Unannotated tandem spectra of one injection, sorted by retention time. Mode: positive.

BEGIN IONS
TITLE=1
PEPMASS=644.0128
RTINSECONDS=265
132.1075 4
169.0516 4
199.1423 4
288.1654 4
311.2263 6
317.0940 5
317.1237 4
333.2415 8
348.2710 4
365.2592 5
554.2452 100
555.1537 6
555.2509 35
572.2718 11
644.0154 11
END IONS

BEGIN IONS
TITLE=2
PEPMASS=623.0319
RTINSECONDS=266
287.9482 6
289.9444 10
290.9307 6
291.9380 6
331.9546 13
333.9492 5
351.9631 13
353.9547 6
373.9647 7
393.9705 27
395.9673 6
413.9770 18
415.9721 20
455.9886 21
457.9768 7
475.9915 29
477.9874 39
478.9849 6
540.0042 100
541.0110 14
558.0175 42
623.0306 97
END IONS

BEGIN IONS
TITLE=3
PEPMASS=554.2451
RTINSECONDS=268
104.1138 7
125.0976 5
126.0210 9
147.1178 5
148.0061 6
184.0712 12
208.0719 6
227.1311 6
252.1176 4
317.2317 5
335.2388 9
336.2245 4
355.2009 5
372.1114 5
427.2099 5
427.2499 6
457.3179 7
498.2272 7
518.2294 8
520.2786 6
536.2253 13
554.2426 100
END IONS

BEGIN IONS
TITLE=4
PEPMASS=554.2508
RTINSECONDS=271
126.0233 7
145.1105 8
184.0796 15
209.1338 8
255.1740 8
333.2415 8
336.1982 8
337.2285 7
350.1341 7
415.2458 8
427.2469 11
455.3126 15
456.3243 11
473.2763 9
473.3164 31
484.2491 8
504.2541 9
518.2192 10
536.2021 15
536.2527 11
552.2309 11
554.2429 100
END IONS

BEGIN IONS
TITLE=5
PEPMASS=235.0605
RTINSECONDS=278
121.0330 12
149.0249 100
150.0300 13
167.0214 4
167.0374 5
END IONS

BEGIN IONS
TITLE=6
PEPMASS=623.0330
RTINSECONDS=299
269.9393 6
287.9456 4
289.9452 8
331.9533 9
351.9580 6
352.9459 4
353.9442 5
373.9611 6
391.9763 5
393.9685 21
413.9743 13
415.9733 16
455.9869 20
457.9828 7
475.9915 20
477.9895 35
478.9839 5
540.0053 100
541.0149 9
558.0157 27
559.0211 5
623.0339 99
END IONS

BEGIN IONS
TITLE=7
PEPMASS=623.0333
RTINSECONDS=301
289.9415 7
331.9542 13
351.9630 10
353.9580 6
373.9614 6
393.9702 21
413.9734 10
415.9715 13
455.9832 17
457.9850 5
475.9922 23
477.9887 34
478.9850 4
540.0062 100
541.0090 12
558.0181 31
623.0312 86
END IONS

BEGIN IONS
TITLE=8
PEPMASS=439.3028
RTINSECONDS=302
147.1186 11
159.1179 12
183.1153 12
185.1340 12
197.1299 10
199.1477 11
213.1635 13
225.1663 11
227.1481 15
253.1901 12
255.2101 13
257.1472 13
259.1711 11
271.1694 10
293.2230 12
311.1917 11
317.2245 10
335.2453 10
355.2563 17
367.2612 100
368.2694 21
385.2672 17
END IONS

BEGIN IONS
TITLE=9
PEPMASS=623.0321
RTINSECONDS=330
245.9377 4
287.9412 5
289.9425 8
291.9373 5
331.9516 11
349.9650 5
351.9599 8
353.9588 4
393.9721 28
395.9691 5
413.9769 18
415.9696 13
416.9612 4
455.9839 20
457.9843 6
475.9928 19
477.9880 35
478.9757 5
540.0064 100
541.0088 15
558.0185 33
623.0336 89
END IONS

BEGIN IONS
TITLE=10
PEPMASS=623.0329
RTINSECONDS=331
125.9941 5
289.9438 8
290.9287 4
291.9436 4
331.9479 14
351.9582 8
353.9556 8
373.9612 5
393.9698 24
395.9677 5
411.9853 4
413.9747 14
415.9683 14
455.9819 17
457.9763 10
475.9940 26
477.9878 41
540.0051 100
541.0018 9
558.0135 30
559.0125 5
623.0311 91
END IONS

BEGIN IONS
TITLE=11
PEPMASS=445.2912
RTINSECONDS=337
102.0990 3
109.1124 4
123.1173 4
128.0588 3
163.0303 4
184.0712 4
201.1331 3
219.0881 4
345.2371 3
373.1532 3
443.2513 8
443.2805 6
445.2917 100
END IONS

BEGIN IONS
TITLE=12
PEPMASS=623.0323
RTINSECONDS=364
184.0739 7
287.9479 6
289.9439 8
329.9579 5
331.9528 15
333.9523 6
351.9608 12
353.9547 6
373.9581 5
393.9713 23
413.9756 17
415.9642 14
455.9854 27
457.9850 9
475.9882 24
477.9901 43
493.9995 6
540.0054 100
541.0062 11
558.0161 32
559.0244 5
623.0318 86
END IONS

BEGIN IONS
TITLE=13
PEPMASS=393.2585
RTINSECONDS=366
109.1009 6
125.0026 7
184.0715 22
264.2646 6
308.2282 6
391.2113 6
393.2569 100
END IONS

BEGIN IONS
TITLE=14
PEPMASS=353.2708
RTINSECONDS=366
95.0739 4
109.1026 6
125.0002 12
159.1182 4
182.1191 4
184.0751 100
185.0785 5
186.0849 5
236.2384 4
264.2702 78
265.2665 13
END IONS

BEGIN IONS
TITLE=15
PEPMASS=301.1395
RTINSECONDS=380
135.1234 3
139.0035 3
139.1049 2
167.0585 7
171.0639 3
185.0532 3
197.0232 3
199.0299 3
215.0184 7
245.0714 3
253.0585 3
261.0224 3
265.0501 3
271.0834 17
272.0728 3
284.0464 2
297.0661 4
298.9916 2
299.0454 3
301.1371 100
END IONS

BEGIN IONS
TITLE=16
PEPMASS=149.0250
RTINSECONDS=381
111.0490 10
121.0322 74
122.0357 14
122.0635 3
149.0255 100
END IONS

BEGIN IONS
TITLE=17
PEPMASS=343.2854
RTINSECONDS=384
105.0394 5
113.0632 5
135.1199 9
148.1270 5
149.0927 6
184.0722 97
249.1456 5
256.2637 5
264.2615 62
265.2743 20
301.1410 100
302.1331 30
303.1390 9
327.0803 6
341.1915 5
END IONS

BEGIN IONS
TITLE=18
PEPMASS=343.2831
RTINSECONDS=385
125.0033 11
127.1027 6
184.0718 100
185.0789 9
194.1974 8
211.1537 5
233.0585 5
240.9908 7
251.2271 6
256.2643 11
264.2708 62
265.2660 12
266.2843 8
276.1336 6
276.1953 5
301.0828 18
301.1386 91
302.1432 12
303.1503 8
308.0453 6
341.1714 13
341.2611 19
END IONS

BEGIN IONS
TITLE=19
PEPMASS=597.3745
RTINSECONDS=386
184.0762 8
301.0843 8
301.1390 82
302.1423 16
319.2213 100
320.2267 24
595.3832 5
END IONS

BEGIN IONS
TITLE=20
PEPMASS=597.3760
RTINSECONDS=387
301.1414 60
302.1348 10
319.2226 100
320.2296 26
595.3804 15
END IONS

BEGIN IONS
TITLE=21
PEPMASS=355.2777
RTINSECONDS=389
125.0041 8
184.0742 100
185.0698 10
186.0483 6
236.2442 6
264.2649 42
265.2722 17
340.1699 5
355.2823 53
END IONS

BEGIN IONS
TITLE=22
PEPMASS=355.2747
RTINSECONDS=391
95.0212 7
97.0490 5
97.0920 5
105.0735 5
109.0311 6
114.0637 6
125.0039 13
149.0674 12
184.0152 5
184.0753 100
185.0703 15
186.0741 7
264.2176 5
264.2673 32
265.2711 34
335.2111 6
338.3423 6
355.2777 56
END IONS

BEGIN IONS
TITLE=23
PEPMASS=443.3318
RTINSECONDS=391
164.9909 2
165.0967 2
171.0104 3
183.0983 9
184.0736 6
189.0218 5
269.0356 2
284.1490 3
301.1333 6
303.0883 2
313.0981 5
331.1079 10
332.0955 3
352.2810 3
425.2290 3
441.3039 7
443.3346 100
END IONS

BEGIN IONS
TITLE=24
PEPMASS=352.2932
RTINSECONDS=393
184.0741 100
185.0752 5
264.2675 50
265.2708 11
END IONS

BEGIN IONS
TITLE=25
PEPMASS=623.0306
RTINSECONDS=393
125.9921 5
204.9719 5
287.9502 7
289.9470 5
290.9261 5
329.9580 5
331.9546 11
351.9600 11
373.9639 5
391.9691 7
393.9672 19
413.9770 19
415.9681 10
455.9880 21
457.9836 6
475.9919 22
477.9873 36
540.0065 100
541.0073 12
558.0156 27
559.0186 5
623.0314 82
END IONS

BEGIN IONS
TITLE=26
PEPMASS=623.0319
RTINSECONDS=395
184.0751 6
331.9277 4
331.9586 7
333.9518 4
351.9625 9
352.9473 4
373.9692 5
391.9682 4
393.9695 16
413.9755 14
415.9707 13
455.9864 19
457.9854 6
475.9914 20
477.9896 39
478.9885 5
539.8967 4
540.0043 100
541.0107 9
558.0139 28
623.0341 85
END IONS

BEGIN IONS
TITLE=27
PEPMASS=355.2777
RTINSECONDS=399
96.0848 4
97.0033 9
107.0918 6
124.9791 5
125.0038 11
149.0647 10
159.0649 5
184.0714 55
185.0813 12
186.0832 7
264.2652 29
265.2724 27
353.2694 6
355.2795 100
END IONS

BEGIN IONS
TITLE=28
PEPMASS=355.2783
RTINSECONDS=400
98.9928 6
102.0971 5
104.1091 5
107.0912 5
111.1156 6
125.0004 14
129.0728 5
130.0782 5
158.1045 5
184.0756 100
185.0489 7
185.0712 18
193.0191 5
264.2702 40
265.2439 6
265.2717 20
280.2603 7
312.2557 5
355.2783 84
END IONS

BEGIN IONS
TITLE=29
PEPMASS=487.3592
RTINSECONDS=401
151.0813 2
184.0801 5
185.0716 4
196.0698 3
198.9917 2
219.0643 3
295.1807 2
354.3151 3
487.3596 100
END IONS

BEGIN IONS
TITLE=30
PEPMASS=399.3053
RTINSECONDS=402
113.1025 2
149.0114 4
184.0751 8
194.9378 3
264.2646 3
264.3044 2
287.0926 3
331.2156 2
343.1899 2
399.3067 100
END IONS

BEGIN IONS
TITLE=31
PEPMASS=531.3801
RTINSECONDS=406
139.1406 51
155.1225 55
159.0793 59
184.0814 100
224.1138 53
491.2968 49
END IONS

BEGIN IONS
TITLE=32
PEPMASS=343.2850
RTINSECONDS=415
109.1029 5
125.0009 11
184.0357 5
184.0742 100
250.2585 5
264.2666 53
265.2698 16
END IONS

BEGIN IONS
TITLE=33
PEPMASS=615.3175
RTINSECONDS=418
163.0436 7
184.0755 16
261.0356 100
262.0398 11
301.1173 6
301.1479 6
335.2559 13
377.2630 10
END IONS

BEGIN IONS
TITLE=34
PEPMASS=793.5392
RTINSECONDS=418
104.1116 5
105.0275 5
164.0140 4
184.0751 100
429.2428 6
480.2816 4
542.3507 7
542.4401 7
542.4907 23
543.4244 4
543.4634 8
666.3787 6
666.4848 25
667.4803 10
725.5126 12
725.5707 14
726.5268 4
726.5783 8
770.4717 4
END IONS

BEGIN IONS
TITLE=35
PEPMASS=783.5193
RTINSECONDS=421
146.9545 6
146.9847 21
184.0228 6
184.0755 100
185.0792 6
226.9473 10
283.2302 6
388.2117 6
444.2083 8
462.2698 7
542.4216 10
542.4894 47
543.4925 26
631.4855 6
652.5978 6
666.4174 14
666.4811 38
667.3890 6
667.4770 26
725.5520 35
726.5549 15
727.5763 9
END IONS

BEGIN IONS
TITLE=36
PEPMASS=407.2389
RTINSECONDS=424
95.0797 5
131.9591 5
149.0230 100
150.0306 8
154.9963 5
184.0718 54
185.0796 6
239.1698 6
264.2607 22
265.2536 5
295.1099 23
350.1272 4
407.2358 31
END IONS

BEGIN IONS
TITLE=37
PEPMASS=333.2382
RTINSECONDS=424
184.0792 6
195.0915 10
224.0879 11
224.1287 100
END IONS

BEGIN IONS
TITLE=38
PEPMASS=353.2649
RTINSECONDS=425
125.0013 8
184.0750 100
185.0802 6
264.2649 59
265.2722 10
END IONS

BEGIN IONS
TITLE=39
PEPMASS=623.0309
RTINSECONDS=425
184.0718 6
269.9380 7
289.9410 7
290.9286 6
291.9396 5
311.9402 5
331.9544 12
349.9605 5
351.9615 9
393.9724 18
395.9685 5
413.9741 10
415.9698 13
455.9881 17
457.9835 8
475.9915 27
477.9842 34
539.8939 6
540.0046 100
541.0104 14
558.0142 37
623.0322 91
END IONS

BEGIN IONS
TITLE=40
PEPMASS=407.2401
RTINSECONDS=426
125.0022 5
149.0253 100
150.0342 4
167.0400 9
184.0760 52
184.2090 5
185.0778 7
205.1516 5
264.1937 5
264.2664 18
265.2737 12
295.1220 8
405.2692 5
407.2410 19
END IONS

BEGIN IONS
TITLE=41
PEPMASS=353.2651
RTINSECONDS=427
125.0046 13
184.0749 100
185.0779 7
264.2682 51
265.2623 7
END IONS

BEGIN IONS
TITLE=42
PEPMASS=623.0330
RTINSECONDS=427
267.9453 6
269.9387 5
287.9463 6
289.9440 5
290.9296 6
292.9260 5
331.9547 12
351.9531 8
391.9765 6
393.9683 20
395.9753 6
413.9797 18
415.9736 18
416.9575 5
455.9891 21
457.9875 5
475.9915 22
477.9902 42
540.0066 100
541.0068 15
558.0167 37
623.0343 95
END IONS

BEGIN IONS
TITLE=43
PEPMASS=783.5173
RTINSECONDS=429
146.9689 8
146.9849 9
148.0136 8
184.0745 100
399.2380 6
412.2850 6
427.2278 17
428.2490 15
488.2716 6
497.0880 7
503.5009 6
542.4813 27
543.4927 12
577.5312 6
666.4658 24
667.4957 23
725.4554 8
725.5381 35
726.5380 9
726.5851 13
727.5762 10
781.5654 9
END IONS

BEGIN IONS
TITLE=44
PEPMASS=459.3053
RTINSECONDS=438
109.1068 3
184.0742 6
212.2383 35
213.2276 3
233.0737 3
313.2722 3
341.3108 4
366.2978 3
366.3530 6
366.4111 22
367.4021 7
383.2536 3
457.3135 5
459.3051 100
END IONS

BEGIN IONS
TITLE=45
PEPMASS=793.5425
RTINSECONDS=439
146.9881 5
184.0722 100
185.0730 17
283.0149 19
333.2451 5
333.3689 6
427.2348 8
520.4991 7
534.4001 5
542.4831 19
543.4841 8
608.6073 5
666.2918 5
666.3995 7
666.4950 31
667.4704 9
667.5071 14
716.4009 5
725.5192 8
725.5671 24
726.5310 6
726.5662 9
END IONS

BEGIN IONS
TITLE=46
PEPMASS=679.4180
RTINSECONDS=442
105.0743 3
184.0072 3
184.0754 41
185.0614 5
185.0757 5
206.0578 4
213.1086 2
229.1239 2
252.2621 2
254.1401 2
277.9479 3
301.1786 3
335.2133 2
337.0639 3
361.2570 3
365.2556 3
372.2619 3
401.2193 3
403.2853 2
677.4187 2
679.4177 100
END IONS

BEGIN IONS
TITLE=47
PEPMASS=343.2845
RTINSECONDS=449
124.9863 7
125.0072 10
166.0644 5
184.0749 100
185.0475 7
185.0802 9
186.0742 8
250.2503 9
264.2716 52
265.2756 13
271.2714 5
275.0338 5
341.3076 6
END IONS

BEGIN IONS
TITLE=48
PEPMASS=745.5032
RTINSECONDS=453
107.9696 5
136.0745 5
184.0755 100
185.0846 8
186.0755 5
294.2195 6
310.3408 6
327.2319 7
333.2532 5
337.1653 5
402.3498 6
507.2194 5
685.4801 6
707.4761 7
745.4956 66
END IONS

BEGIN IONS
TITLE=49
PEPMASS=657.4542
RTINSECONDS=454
168.0637 2
170.1247 2
184.0745 11
191.0006 3
212.1309 2
225.1612 2
301.1444 8
302.1470 3
328.2214 2
347.2465 2
430.2488 2
601.3820 2
657.4556 100
END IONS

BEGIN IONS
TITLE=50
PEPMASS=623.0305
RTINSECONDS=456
184.0712 11
247.9274 6
289.9420 9
309.9573 5
331.9539 15
351.9601 8
373.9529 6
391.9732 7
393.9681 22
413.9731 16
415.9688 14
455.9854 21
457.9818 8
475.9931 24
477.9143 5
477.9887 33
478.9957 6
539.9269 8
540.0056 100
541.0073 10
558.0113 28
623.0339 92
END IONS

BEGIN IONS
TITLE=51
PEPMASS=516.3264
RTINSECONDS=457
147.1208 7
148.9704 8
175.1118 12
175.1410 7
184.0843 13
184.1277 7
202.1242 38
203.1195 16
220.1372 19
221.1264 7
248.1192 55
249.1364 8
256.2570 13
261.1138 7
266.1410 34
267.1404 8
344.1863 28
400.2343 7
404.2073 27
456.2388 8
456.3090 29
516.3230 100
END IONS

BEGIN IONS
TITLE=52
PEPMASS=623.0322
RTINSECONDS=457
125.9949 5
184.0728 13
287.9380 5
289.9428 7
290.9209 6
292.9286 7
311.9389 5
331.9493 16
333.9533 5
351.9567 12
353.9488 9
354.9403 5
393.9683 29
413.9809 15
415.9709 19
455.9819 24
475.9955 27
477.9897 43
540.0042 100
541.0082 13
558.0167 30
623.0292 90
END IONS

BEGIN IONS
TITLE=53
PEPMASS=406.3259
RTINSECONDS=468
125.0006 7
136.1263 4
149.0266 7
184.0285 11
184.0747 100
185.0767 8
250.2414 5
264.2649 37
265.2649 14
END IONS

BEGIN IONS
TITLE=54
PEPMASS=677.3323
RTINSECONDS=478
184.0740 100
185.0804 9
399.1752 9
417.1926 8
677.3319 28
END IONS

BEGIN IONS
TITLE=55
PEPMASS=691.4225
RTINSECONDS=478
125.0050 5
184.0408 10
184.0739 100
185.0689 4
282.9784 5
301.1312 7
341.3099 4
367.2661 4
377.2509 5
411.2457 6
437.1970 6
504.3353 4
535.3589 6
689.4460 7
689.5081 19
END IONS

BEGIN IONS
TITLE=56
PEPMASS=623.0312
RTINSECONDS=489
125.9906 8
204.9769 7
274.9307 8
289.9468 12
290.9289 8
291.9387 6
329.9567 6
331.9521 13
351.9601 6
373.9474 7
393.9710 26
413.9741 14
415.9717 10
435.9727 5
455.9850 21
475.9948 19
477.9870 47
539.8928 6
540.0057 100
541.0143 11
558.0117 40
623.0312 85
END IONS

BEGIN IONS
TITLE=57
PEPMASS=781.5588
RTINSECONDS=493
184.0353 5
184.0748 35
185.0813 5
279.1533 6
301.1423 22
391.1951 5
391.2804 98
392.2830 21
393.2928 20
413.2622 100
414.2740 33
415.2750 7
END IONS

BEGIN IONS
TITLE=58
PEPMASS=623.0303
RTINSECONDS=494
287.9464 7
289.9338 5
291.9296 5
309.9464 6
311.9436 6
329.9639 8
331.9538 11
351.9463 7
351.9689 7
393.9691 25
413.2648 7
413.9760 13
414.9422 6
415.9671 12
455.9857 18
475.9946 21
477.9867 45
478.9666 5
540.0073 100
541.0026 10
558.0136 25
623.0303 92
END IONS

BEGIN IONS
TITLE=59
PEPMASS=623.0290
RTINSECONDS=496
289.9392 8
291.9390 6
331.9530 15
351.9574 14
352.9478 7
353.9573 8
371.9637 6
391.9675 6
393.9683 30
395.9648 7
413.9682 12
415.9771 17
455.9872 24
457.9916 8
475.9944 23
477.9890 42
540.0057 100
541.0007 12
558.0145 41
559.0193 7
602.0213 7
623.0318 87
END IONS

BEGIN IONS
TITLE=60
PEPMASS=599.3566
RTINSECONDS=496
95.0629 2
149.0250 2
158.9703 2
190.9255 2
191.1311 2
192.9220 2
200.9508 5
203.0293 4
226.9441 2
260.9832 3
261.0341 19
262.0303 2
311.2569 2
311.2834 2
328.3028 2
330.2353 2
413.2554 2
599.3541 100
END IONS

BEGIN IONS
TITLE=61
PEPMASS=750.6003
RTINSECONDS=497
184.0740 18
189.0138 6
226.9485 7
301.1410 12
413.2628 100
414.2652 26
END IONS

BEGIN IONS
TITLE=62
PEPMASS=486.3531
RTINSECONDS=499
167.0671 5
185.0846 3
195.0649 5
207.1501 4
216.9268 5
220.1152 4
262.1100 12
283.2646 4
374.2247 67
375.2278 11
486.3519 100
END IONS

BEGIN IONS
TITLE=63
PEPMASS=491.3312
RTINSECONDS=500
184.8741 6
184.8943 7
226.9536 6
244.1682 5
266.1420 5
267.0831 8
379.2000 25
380.2059 6
491.3361 100
END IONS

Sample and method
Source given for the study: animalia
Instrument: maXis
Preparation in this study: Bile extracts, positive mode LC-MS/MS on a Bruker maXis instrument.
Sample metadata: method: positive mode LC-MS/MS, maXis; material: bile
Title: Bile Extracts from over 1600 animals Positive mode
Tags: Bile Acids, Animals, Bile Salts
MassIVE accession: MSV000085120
